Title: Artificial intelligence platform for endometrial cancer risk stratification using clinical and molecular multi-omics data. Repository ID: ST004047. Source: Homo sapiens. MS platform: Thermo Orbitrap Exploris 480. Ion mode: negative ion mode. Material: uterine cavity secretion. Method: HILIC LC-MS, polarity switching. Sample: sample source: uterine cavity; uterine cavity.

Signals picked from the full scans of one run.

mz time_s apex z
390.006 225 1.6e6 -
108.020 225 7.9e5 -
498.263 225 7.6e5 -
152.023 225 6.6e5 -
203.050 225 6.4e5 -
959.607 225 4.9e5 -
466.294 225 3.1e6 1
540.367 225 2.0e6 1
254.034 225 8.2e5 -
196.038 225 6.1e5 -
562.313 225 5.4e5 -
981.592 225 4.9e5 -
206.155 225 4.2e5 -
560.297 225 4.1e5 -
540.266 225 3.7e5 -
596.305 226 5.8e5 1
466.330 227 3.4e6 1
255.114 227 1.6e6 1
526.315 227 1.4e6 1
536.253 227 7.6e5 1
933.592 227 4.6e5 -
955.576 227 4.3e5 -
931.579 227 3.9e5 -
145.051 227 3.6e5 -
313.119 227 5.3e6 1
510.237 227 1.6e6 -
158.082 227 1.3e6 -
273.128 227 1.1e6 1
534.281 227 7.2e5 1
269.130 227 6.4e5 1
663.317 227 6.0e5 1
474.262 227 5.8e5 1
116.072 227 5.2e5 -
464.279 227 4.4e5 -
953.561 227 4.3e5 -
526.211 227 4.1e5 -
141.017 228 3.9e6 -
450.263 228 3.3e6 1
905.563 228 3.7e5 -
143.108 228 6.8e5 -
512.234 228 4.2e5 -
340.188 230 1.6e6 -
275.104 230 1.1e6 -
109.041 230 1.0e6 -
197.808 230 6.5e5 -
88.040 230 6.1e5 -
156.991 230 5.4e5 -
126.905 230 2.5e6 -
742.341 230 5.4e5 1
196.843 230 4.6e5 -
453.322 230 4.5e5 -
438.299 231 1.5e6 1
252.088 231 6.2e5 -
158.939 231 4.3e5 -
424.247 231 3.9e5 -
349.077 232 1.6e6 1
299.057 232 1.4e6 -
216.124 232 1.2e6 1
135.031 232 3.8e6 -
615.095 232 1.3e6 -
327.029 232 1.3e6 1
847.198 232 1.1e6 -
236.035 232 7.3e5 -
598.373 232 5.5e5 1
101.024 233 5.3e6 -
325.032 233 4.0e6 -
573.110 233 2.7e6 1
303.050 233 2.1e6 -
75.009 233 1.4e6 -
863.172 233 8.1e5 1
305.047 233 6.7e5 -
524.336 233 6.0e5 1
283.069 233 5.9e5 -
327.229 233 5.7e5 -
235.082 233 5.0e5 -
617.092 233 4.5e5 -
535.154 234 1.7e6 1
227.023 234 8.9e5 -
341.006 234 8.4e5 -
210.077 234 5.1e5 -
620.343 234 4.9e5 -
484.112 234 4.8e5 -
194.049 234 4.2e6 1
117.056 234 4.7e5 -
631.069 235 9.6e5 1
618.327 235 4.0e5 -
575.111 235 3.9e5 -
326.036 235 3.7e5 -
488.092 236 1.6e6 1
196.029 236 7.9e5 -
191.020 236 3.7e5 -
616.098 236 3.7e5 -
186.114 236 3.2e6 1
379.087 236 2.6e6 1
352.051 236 1.1e6 -
395.061 236 1.1e6 -
584.356 236 9.3e5 -
435.131 236 4.7e5 -
357.105 236 3.9e5 -
343.003 236 3.6e5 -
217.012 237 1.9e6 -
197.808 237 1.3e6 -
222.011 237 1.2e6 -
195.811 237 6.9e5 -
298.989 237 6.4e5 -
592.312 237 5.9e5 -
300.193 237 4.9e5 -
199.805 237 4.8e5 -
243.135 237 4.0e5 -
185.057 237 3.7e5 -
612.388 237 3.7e5 -
87.009 238 5.0e6 -
223.016 238 5.2e5 -
176.014 238 4.6e5 -
75.009 239 1.2e6 -
284.007 239 8.4e5 -
263.059 239 8.3e5 -
243.968 239 7.1e5 -
148.991 239 4.1e5 -
262.025 240 3.0e6 -
111.020 240 2.5e6 -
71.014 240 2.2e6 -
496.304 240 1.8e6 1
222.016 240 1.6e6 -
570.341 240 1.4e6 1
119.035 240 1.2e6 -
495.296 240 4.1e5 -
132.012 240 5.1e6 -
186.046 240 3.5e6 -
208.061 240 3.3e6 1
600.352 240 1.5e6 1
171.028 240 1.2e6 -
223.009 240 1.1e6 -
241.001 240 7.1e5 -
330.203 240 4.9e5 -
155.010 241 1.0e6 -
590.287 241 4.9e5 -
130.051 242 7.8e5 -
100.934 242 5.8e5 -
145.062 242 4.3e5 -
422.076 242 3.8e5 -
407.281 242 4.4e5 -
164.072 242 3.6e5 -
241.119 243 3.7e6 1
91.029 243 2.1e6 -
116.072 243 4.8e5 -
197.130 243 4.5e5 -
115.921 243 3.8e5 -
626.367 244 1.8e6 1
345.059 244 4.7e5 -
189.971 244 4.2e5 -
260.000 244 3.7e5 -
126.905 244 3.0e6 -
244.026 244 1.4e6 1
287.014 244 6.4e5 -
257.060 244 4.9e5 -
399.261 244 4.2e5 -
214.016 244 4.0e5 -
150.042 245 4.2e5 -
101.024 246 4.3e6 -
624.352 246 7.6e5 1
807.437 246 4.1e5 1
240.099 246 2.2e6 1
75.009 246 1.4e6 -
230.140 247 4.7e5 -
598.336 248 2.6e6 1
201.058 248 1.8e6 -
115.076 248 7.7e5 -
74.025 248 6.8e5 -
100.023 248 5.6e5 -
111.056 249 4.7e5 -
160.062 249 4.0e5 -
274.011 249 3.7e5 -
189.034 250 5.0e6 1
101.024 250 4.7e6 -
155.046 250 2.2e6 1
129.019 250 1.6e6 1
452.134 250 7.6e5 1
174.017 250 5.8e5 -
246.993 250 3.9e5 -
235.039 250 7.8e5 -
99.009 250 7.7e5 -
143.046 250 5.5e5 -
215.054 251 1.1e6 1
185.043 251 5.8e5 -
229.069 251 5.6e5 -
686.331 251 4.5e5 1
642.362 252 3.9e6 1
90.028 252 2.8e6 -
662.331 252 1.0e6 1
586.346 252 7.9e5 1
149.046 252 5.0e5 -
200.061 252 4.2e5 -
215.073 252 4.1e5 -
102.020 252 1.4e6 -
640.347 254 2.1e6 1
539.407 254 1.3e6 1
167.013 254 6.9e5 -
522.320 254 4.8e5 1
263.628 254 9.7e5 2
